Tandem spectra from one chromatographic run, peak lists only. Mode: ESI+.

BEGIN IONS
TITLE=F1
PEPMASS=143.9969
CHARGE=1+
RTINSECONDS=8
84.9598 100
122.0192 51
120.0236 40
102.9702 17
79.0181 11
97.0076 10
120.9809 7
88.0232 6
102.0132 3
78.9971 3
56.9653 3
121.9662 3
70.0128 2
END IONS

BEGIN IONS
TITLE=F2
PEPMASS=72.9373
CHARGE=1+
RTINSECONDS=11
55.0548 100
72.9374 51
57.0578 32
56.0582 7
55.9349 6
53.0391 4
55.0184 4
56.0499 4
END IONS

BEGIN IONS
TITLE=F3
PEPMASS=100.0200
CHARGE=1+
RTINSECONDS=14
82.0139 100
58.9982 67
77.0086 46
56.9652 12
95.0190 8
79.0180 6
88.0043 5
83.0144 5
59.9990 4
78.0094 2
56.0500 2
97.0094 2
END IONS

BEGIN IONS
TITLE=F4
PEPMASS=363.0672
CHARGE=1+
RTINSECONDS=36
305.1079 100
175.0457 94
62.9821 16
287.0975 9
306.1108 7
193.0563 6
187.1079 6
288.0801 4
215.0382 4
327.0895 4
297.0788 4
72.0810 3
176.0489 3
148.0603 2
132.0031 2
END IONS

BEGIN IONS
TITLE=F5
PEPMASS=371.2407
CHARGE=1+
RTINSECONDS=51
254.1611 100
118.0863 80
195.1129 20
255.1641 6
371.2395 4
70.0654 4
194.1288 3
110.0711 2
237.1339 2
END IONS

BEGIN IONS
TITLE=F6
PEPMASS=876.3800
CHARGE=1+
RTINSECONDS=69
314.0670 100
332.0777 29
287.0557 27
440.1353 19
458.1475 18
284.0823 16
187.0164 14
200.0005 14
408.1094 12
346.0934 11
266.0473 11
239.0475 10
185.0016 10
157.0061 9
72.9374 9
312.0745 9
216.0186 7
297.0531 5
270.0660 5
279.0419 5
602.2220 4
298.0464 4
END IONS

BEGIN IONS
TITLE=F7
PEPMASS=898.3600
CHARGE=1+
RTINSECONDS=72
368.0756 100
227.0094 91
353.0775 25
206.9826 21
279.1311 19
224.9935 18
321.0505 17
335.0658 17
135.0418 17
152.0557 16
135.0530 15
369.0740 8
291.0400 6
226.0006 6
354.0586 6
306.0634 6
292.0474 5
301.0368 5
319.0457 5
380.8636 5
334.0592 5
751.9512 4
END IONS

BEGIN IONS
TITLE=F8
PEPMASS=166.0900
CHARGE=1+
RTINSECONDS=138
84.9598 100
120.0808 59
102.9703 18
142.9670 15
143.9969 7
120.9809 6
138.0913 4
125.9864 4
121.0829 3
121.0760 3
149.0714 2
END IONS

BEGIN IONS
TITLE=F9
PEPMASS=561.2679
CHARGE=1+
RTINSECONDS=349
561.2679 100
70.0655 24
72.0812 10
84.0806 9
526.4384 7
84.0448 6
END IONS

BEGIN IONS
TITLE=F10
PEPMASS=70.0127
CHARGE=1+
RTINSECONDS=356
53.0027 100
56.9653 59
68.0498 45
END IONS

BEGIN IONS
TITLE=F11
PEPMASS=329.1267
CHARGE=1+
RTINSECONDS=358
227.0954 100
245.1059 65
283.1214 21
329.1270 8
250.1113 7
209.0843 6
228.0987 5
268.1209 4
56.9652 3
246.1098 3
301.1315 3
149.0122 2
131.0016 2
END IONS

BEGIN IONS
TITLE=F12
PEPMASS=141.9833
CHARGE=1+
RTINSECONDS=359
79.0180 100
88.0232 49
70.0128 20
118.9673 9
56.9653 9
100.0757 4
60.9581 3
72.9374 2
END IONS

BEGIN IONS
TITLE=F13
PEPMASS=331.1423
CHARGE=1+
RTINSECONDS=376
247.1215 100
229.1110 36
265.1322 28
285.1367 14
331.1429 9
303.1468 9
131.0016 9
188.0706 8
149.0125 7
248.1247 5
270.1371 4
159.0920 4
56.9652 4
112.9910 4
205.0976 3
211.0992 3
END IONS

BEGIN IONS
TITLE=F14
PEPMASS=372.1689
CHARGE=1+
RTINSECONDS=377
247.1216 100
331.1424 40
229.1110 39
265.1319 31
285.1371 20
303.1478 16
131.0015 9
349.1530 6
149.0123 6
270.1373 4
112.9910 4
248.1245 4
211.1018 4
326.1655 3
END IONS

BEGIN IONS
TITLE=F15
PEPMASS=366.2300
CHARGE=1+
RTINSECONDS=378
366.2318 100
59.0496 4
63.0690 4
89.9159 4
105.0331 3
72.9164 3
END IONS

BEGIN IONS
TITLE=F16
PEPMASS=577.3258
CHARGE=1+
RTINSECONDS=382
247.1215 100
331.1425 72
229.1110 41
303.1472 33
265.1320 31
285.1368 27
349.1534 15
131.0016 9
149.0123 8
457.2832 7
332.1464 6
248.1250 6
112.9907 5
270.1378 5
321.1593 5
372.1699 4
211.0984 4
439.2760 3
177.0074 2
326.1634 2
273.1371 2
252.1264 2
END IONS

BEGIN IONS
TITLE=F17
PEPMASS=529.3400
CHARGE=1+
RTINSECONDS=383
301.1680 100
283.1579 79
319.1793 31
529.3408 13
302.1711 12
265.1468 10
324.1850 9
284.1606 7
283.1264 3
END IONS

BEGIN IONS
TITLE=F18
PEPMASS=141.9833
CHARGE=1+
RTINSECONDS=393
79.0180 100
88.0231 50
70.0128 20
118.9673 12
56.9652 10
100.0756 4
60.9580 2
102.0338 2
END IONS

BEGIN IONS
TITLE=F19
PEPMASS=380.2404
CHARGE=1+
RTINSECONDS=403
380.2407 100
339.2139 49
340.2189 4
329.2481 3
299.1317 2
361.2347 1
END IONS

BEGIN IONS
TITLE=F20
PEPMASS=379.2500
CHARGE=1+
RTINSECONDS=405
379.2449 100
315.1839 53
297.1742 46
339.2203 46
329.2471 9
361.2360 7
279.1620 7
333.1944 6
344.9035 5
72.9504 4
53.8932 4
311.8464 4
END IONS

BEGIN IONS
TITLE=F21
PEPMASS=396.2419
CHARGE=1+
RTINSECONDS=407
373.2261 100
355.2166 60
80.9479 20
119.0853 16
90.9767 9
339.1882 7
337.2059 6
120.0803 5
335.9951 4
163.0745 4
292.6952 4
260.7499 4
81.0704 4
64.0044 3
52.0201 3
END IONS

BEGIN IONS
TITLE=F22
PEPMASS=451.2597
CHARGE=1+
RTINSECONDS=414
451.2595 100
363.2451 22
70.0654 6
364.2300 4
165.0012 4
139.9674 3
END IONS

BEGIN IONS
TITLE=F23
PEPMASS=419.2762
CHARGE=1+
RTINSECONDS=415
419.2770 100
281.1342 11
215.1336 2
107.0725 1
154.0017 1
END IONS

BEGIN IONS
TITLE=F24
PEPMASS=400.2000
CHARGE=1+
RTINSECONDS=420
275.1526 100
257.1422 80
359.1741 39
313.1679 24
239.1308 8
331.1773 7
280.1578 7
131.0016 7
276.1573 7
258.1461 6
149.0124 5
293.1650 5
298.1697 4
112.9910 3
377.1843 3
177.0067 3
400.2005 2
56.9652 2
END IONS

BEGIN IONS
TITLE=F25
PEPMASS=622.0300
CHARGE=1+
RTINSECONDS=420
622.0289 100
125.9915 26
393.9706 15
331.9529 15
204.9742 15
289.9428 14
540.0034 14
290.9273 14
287.9473 12
477.9905 11
247.9331 11
245.9367 11
269.9359 11
267.9395 10
311.9478 6
455.9873 6
351.9587 4
99.9941 4
246.9216 4
248.9162 4
292.9219 4
291.9411 4
END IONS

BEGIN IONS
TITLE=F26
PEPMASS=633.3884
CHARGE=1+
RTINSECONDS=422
275.1526 100
257.1422 92
359.1741 64
313.1679 26
331.1788 21
239.1305 7
149.0122 7
360.1768 7
276.1562 6
258.1453 6
377.1843 6
280.1575 5
131.0015 5
298.1686 5
513.3463 5
293.1631 5
112.9909 4
400.2004 3
495.3345 3
349.1883 3
314.1736 3
END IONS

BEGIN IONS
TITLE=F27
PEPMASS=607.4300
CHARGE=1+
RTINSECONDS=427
335.1889 100
353.2001 37
317.1778 28
283.1209 13
311.1900 12
329.2003 10
336.1932 10
241.1109 9
265.1115 7
376.2181 6
259.1212 5
313.1747 2
END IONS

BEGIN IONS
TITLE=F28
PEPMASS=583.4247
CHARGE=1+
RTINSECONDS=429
311.1884 100
329.1998 73
293.1772 29
583.4248 12
347.2106 6
312.1924 6
289.1754 5
330.2036 5
352.2136 5
294.1808 4
398.4806 3
102.9666 3
END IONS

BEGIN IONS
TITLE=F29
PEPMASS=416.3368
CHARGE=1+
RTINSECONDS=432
335.1891 100
317.1783 38
353.1990 27
283.1583 13
311.1890 13
358.2074 5
391.1178 4
95.0854 3
END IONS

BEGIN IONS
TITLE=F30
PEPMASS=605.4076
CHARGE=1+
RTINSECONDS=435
327.1841 100
333.1738 65
335.1890 65
317.1784 31
345.1948 29
353.2010 23
309.1733 23
334.1764 14
605.4043 12
350.2008 11
351.1850 9
327.2210 5
328.1888 4
352.1852 4
336.1934 3
437.7889 2
282.2505 2
261.3054 2
417.4742 2
288.8731 2
END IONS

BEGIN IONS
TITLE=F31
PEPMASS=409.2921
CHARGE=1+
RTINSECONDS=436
409.2929 100
345.1571 28
229.0732 9
327.1449 5
368.1735 4
346.1609 3
187.0266 3
173.0103 3
189.0052 2
309.1485 2
203.0216 2
312.1223 2
199.0254 2
285.0992 2
130.0497 2
185.0475 1
174.9901 1
145.0159 1
363.1677 1
185.0109 1
177.0051 1
158.9951 1
END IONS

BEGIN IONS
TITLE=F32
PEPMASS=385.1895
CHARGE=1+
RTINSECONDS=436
283.1577 100
301.1680 24
265.1470 16
339.1846 15
306.1741 8
284.1613 6
385.1902 2
END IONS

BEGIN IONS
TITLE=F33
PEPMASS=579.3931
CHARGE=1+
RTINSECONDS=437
327.1840 100
345.1947 35
309.1723 14
579.3923 12
350.2003 9
328.1872 7
346.1982 4
END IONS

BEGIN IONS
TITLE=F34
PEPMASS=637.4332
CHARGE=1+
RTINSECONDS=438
337.2045 100
319.1939 37
355.2154 28
339.1900 24
338.2084 21
356.2190 8
320.1990 8
378.2302 6
END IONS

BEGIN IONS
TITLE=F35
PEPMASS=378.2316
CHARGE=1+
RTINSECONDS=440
337.2042 100
319.1942 48
355.2155 23
337.1666 20
189.0055 16
338.2065 9
378.2295 7
174.9898 6
185.0102 5
320.1976 5
203.0211 5
360.2204 5
335.1526 4
170.9953 4
229.0368 4
END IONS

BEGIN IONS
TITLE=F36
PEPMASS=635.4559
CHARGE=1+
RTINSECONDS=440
337.2047 100
319.1940 51
355.2155 34
338.2079 9
315.1906 7
378.2319 6
360.2209 5
320.1980 5
356.2184 3
END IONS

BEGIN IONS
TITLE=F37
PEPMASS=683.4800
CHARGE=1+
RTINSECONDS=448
337.2052 100
319.1935 56
355.2158 32
335.1876 12
336.1923 9
338.2079 7
97.0470 5
208.7566 5
133.0851 5
78.0892 5
END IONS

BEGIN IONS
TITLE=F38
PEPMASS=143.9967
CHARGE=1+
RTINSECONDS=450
79.0180 100
88.0231 45
70.0128 22
56.9652 12
121.9660 10
84.9598 8
120.9648 3
END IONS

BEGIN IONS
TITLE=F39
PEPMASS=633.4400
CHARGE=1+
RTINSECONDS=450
335.1889 100
353.2001 50
336.1915 18
337.2020 10
354.2031 9
89.0596 8
376.2163 7
315.1910 6
355.2164 3
END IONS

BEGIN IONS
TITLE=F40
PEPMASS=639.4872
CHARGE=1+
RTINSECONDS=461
339.2206 100
357.2313 84
321.2097 45
375.2419 15
380.2466 10
340.2242 10
358.2352 7
639.4960 5
362.2359 5
322.2139 4
END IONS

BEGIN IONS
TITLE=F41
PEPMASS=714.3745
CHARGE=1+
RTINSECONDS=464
273.1798 100
88.9974 35
376.1284 29
714.3746 22
162.9069 12
274.1831 8
394.1378 8
390.1082 6
62.9821 4
373.1055 4
420.1561 4
377.1313 4
339.2214 3
374.1115 3
389.0984 3
405.1348 2
249.9516 2
END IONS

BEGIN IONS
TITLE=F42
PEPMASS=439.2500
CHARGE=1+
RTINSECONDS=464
189.0056 100
285.0992 94
201.0418 62
275.0783 51
355.1772 42
174.9901 36
339.1832 34
203.0210 32
373.1885 29
170.9950 25
199.0263 24
185.0106 24
357.1932 18
257.0676 17
229.0370 16
338.1851 16
299.1153 16
191.0011 16
375.1807 15
203.0378 15
217.0367 15
356.1977 15
END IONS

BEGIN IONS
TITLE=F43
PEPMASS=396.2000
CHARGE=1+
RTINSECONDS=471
373.1885 100
229.0732 28
189.0055 24
355.1777 23
187.0263 20
199.0261 19
243.0890 16
174.9902 16
203.0213 16
145.0157 16
201.0419 15
396.2037 15
185.0466 14
217.0369 13
173.0107 12
374.1914 12
131.0001 12
116.9845 12
185.0104 10
215.0575 9
170.9947 9
177.0054 8
END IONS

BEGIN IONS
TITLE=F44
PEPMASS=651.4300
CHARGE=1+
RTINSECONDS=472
371.1880 100
353.1776 54
394.2042 15
372.1911 13
351.1609 11
370.1912 8
354.1798 3
89.0596 2
END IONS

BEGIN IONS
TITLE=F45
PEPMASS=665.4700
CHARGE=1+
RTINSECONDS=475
355.2159 100
337.2045 56
356.2165 12
378.2319 11
373.2267 8
344.2251 7
343.2222 6
338.2078 6
665.4678 2
END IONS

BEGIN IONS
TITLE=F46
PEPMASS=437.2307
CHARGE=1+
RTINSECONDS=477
201.0418 100
189.0055 98
373.1881 90
275.0784 63
355.1775 58
285.0990 52
170.9949 30
229.0369 23
174.9898 23
396.2043 19
257.0678 19
177.0054 18
173.0108 18
158.9949 17
270.0755 16
199.0258 15
215.0573 13
271.0836 12
391.1982 11
374.1908 11
243.0526 11
283.0839 10
END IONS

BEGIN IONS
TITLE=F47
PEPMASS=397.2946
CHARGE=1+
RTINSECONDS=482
325.2371 100
69.0702 58
397.2920 51
109.1012 49
83.0856 48
81.0700 47
95.0856 46
121.1011 44
67.0546 37
97.1012 36
57.0703 28
135.1168 27
93.0698 25
55.0547 22
209.1895 18
71.0858 18
111.1170 17
123.1168 16
107.0856 15
71.0494 14
299.2573 13
365.2068 12
END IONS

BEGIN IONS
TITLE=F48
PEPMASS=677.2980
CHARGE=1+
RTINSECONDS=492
677.2979 100
409.1747 90
621.2344 11
471.1313 9
410.1769 8
181.0255 7
309.2778 2
END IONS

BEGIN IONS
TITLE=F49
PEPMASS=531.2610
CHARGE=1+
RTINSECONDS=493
531.2607 100
375.1720 27
376.1740 11
431.2354 9
57.0704 9
319.1094 9
377.1789 8
487.2962 5
263.0461 5
320.1116 5
433.2394 3
432.2373 3
264.0497 2
378.1809 2
321.1151 1
265.0531 1
98.1171 1
113.0326 1
END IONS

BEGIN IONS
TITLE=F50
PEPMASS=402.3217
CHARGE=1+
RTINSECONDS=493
103.0391 100
120.0805 48
131.0704 39
166.0863 36
265.2520 13
71.0495 13
95.0854 12
85.0286 11
185.0956 8
95.0219 7
END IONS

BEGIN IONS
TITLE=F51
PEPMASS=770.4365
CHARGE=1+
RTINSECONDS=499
301.2109 100
88.9974 34
404.1603 28
770.4373 15
162.9069 10
302.2150 8
418.1391 6
422.1705 5
401.1380 4
70.0654 4
433.1651 4
448.1834 2
62.9821 2
END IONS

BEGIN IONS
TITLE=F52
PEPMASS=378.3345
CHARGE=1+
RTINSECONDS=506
337.1671 100
189.0055 62
378.3347 45
174.9900 27
225.0420 26
203.0211 21
239.0576 21
185.0107 20
338.1703 19
335.1512 19
170.9951 17
199.0263 14
167.0366 12
211.0263 10
157.0157 9
229.0365 8
181.0525 8
201.0056 8
183.0314 8
140.9845 7
171.0309 7
153.0212 7
END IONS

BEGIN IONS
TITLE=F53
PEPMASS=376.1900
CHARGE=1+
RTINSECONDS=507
335.1665 100
333.1508 17
336.1697 13
376.1948 10
353.1771 9
331.1351 6
339.2206 5
69.0702 4
112.0282 4
334.1649 3
321.2100 3
149.0123 3
67.0545 3
244.1506 3
237.0572 2
95.0854 2
72.9373 2
90.9477 2
57.0703 2
351.1616 2
END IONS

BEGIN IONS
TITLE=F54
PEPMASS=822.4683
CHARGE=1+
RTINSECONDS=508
327.2267 100
88.9975 25
430.1746 16
162.9075 8
62.9822 7
328.2303 6
822.4655 6
325.2124 3
END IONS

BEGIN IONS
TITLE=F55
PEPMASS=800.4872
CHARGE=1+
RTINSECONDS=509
184.0733 100
271.9962 25
536.2401 18
199.9754 17
444.1925 15
390.1837 14
86.0965 13
379.2827 11
462.2022 11
405.1694 9
387.1591 5
115.0358 5
464.2206 4
447.1818 4
406.1769 4
372.1721 4
339.2900 4
373.1779 4
417.1698 4
446.2098 3
181.9643 3
402.1475 3
END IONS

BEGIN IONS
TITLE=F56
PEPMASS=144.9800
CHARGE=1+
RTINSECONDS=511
121.9661 100
62.9294 17
103.9556 12
144.9821 11
120.9647 4
118.0651 2
END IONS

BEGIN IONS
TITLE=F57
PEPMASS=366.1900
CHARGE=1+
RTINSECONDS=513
189.0055 100
185.0105 47
203.0211 44
174.9900 41
325.1671 38
199.0264 29
170.9948 23
323.1516 21
131.0000 13
181.0518 11
217.0370 11
195.0680 11
143.0002 11
213.0415 9
212.0225 9
153.0208 9
167.0366 9
157.0156 9
209.0830 9
225.0416 8
343.1770 8
226.0368 7
END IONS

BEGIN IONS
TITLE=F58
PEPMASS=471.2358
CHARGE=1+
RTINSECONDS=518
471.2356 100
142.9386 24
327.2207 5
295.6977 1
80.9185 1
92.9754 1
END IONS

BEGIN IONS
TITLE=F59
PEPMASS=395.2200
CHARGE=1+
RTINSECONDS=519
331.1776 100
174.9899 68
189.0056 56
173.0107 53
349.1881 46
313.1664 37
177.0058 31
158.9947 27
116.9719 26
187.0262 21
203.0212 19
145.0159 19
185.0109 17
181.0520 17
170.9950 17
131.0000 15
354.1938 15
199.0264 14
195.0679 14
116.9842 14
209.0838 13
372.2030 12
END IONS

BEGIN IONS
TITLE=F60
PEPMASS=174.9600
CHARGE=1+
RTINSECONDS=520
151.9407 100
133.9301 43
92.9040 21
169.9512 16
116.9718 13
174.9566 13
134.0711 5
158.0712 4
133.1010 4
119.0851 4
132.0806 4
88.0215 3
148.0872 3
110.9141 3
133.0762 2
91.0542 2
93.0699 2
END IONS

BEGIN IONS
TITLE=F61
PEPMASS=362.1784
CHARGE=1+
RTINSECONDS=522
339.1621 100
362.1793 17
340.1650 15
353.1413 12
321.1525 9
251.0461 6
70.0655 6
102.9480 5
84.9378 5
57.0702 4
68.9430 4
158.9744 4
95.0858 3
81.0701 3
271.0949 3
69.0699 3
158.8944 3
208.1284 3
128.9632 2
67.0546 2
END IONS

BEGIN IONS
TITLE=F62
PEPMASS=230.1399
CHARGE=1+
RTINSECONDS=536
230.1417 100
148.0864 22
189.1133 20
86.0966 14
70.0655 6
58.0656 5
172.0864 4
190.1203 3
190.0963 3
95.0857 3
116.0707 3
225.1686 3
188.0812 3
190.0009 3
79.8745 2
96.0880 2
END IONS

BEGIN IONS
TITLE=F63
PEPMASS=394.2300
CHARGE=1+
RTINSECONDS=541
189.0056 100
203.0214 68
185.0107 59
353.1983 42
174.9899 39
199.0266 36
351.1821 28
170.9951 28
213.0419 23
181.0524 23
167.0366 17
131.0004 17
145.0155 9
217.0370 9
195.0676 8
171.0316 7
185.0471 7
209.0826 6
157.0163 6
226.0377 6
255.0902 6
143.0007 6
END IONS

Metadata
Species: Escherichia coli
Instrument: Q Exactive
Preparation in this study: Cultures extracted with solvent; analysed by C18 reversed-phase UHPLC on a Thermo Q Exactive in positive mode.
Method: C18 RP-UHPLC positive, Q Exactive
Study: cheese cultures - Jan 2018
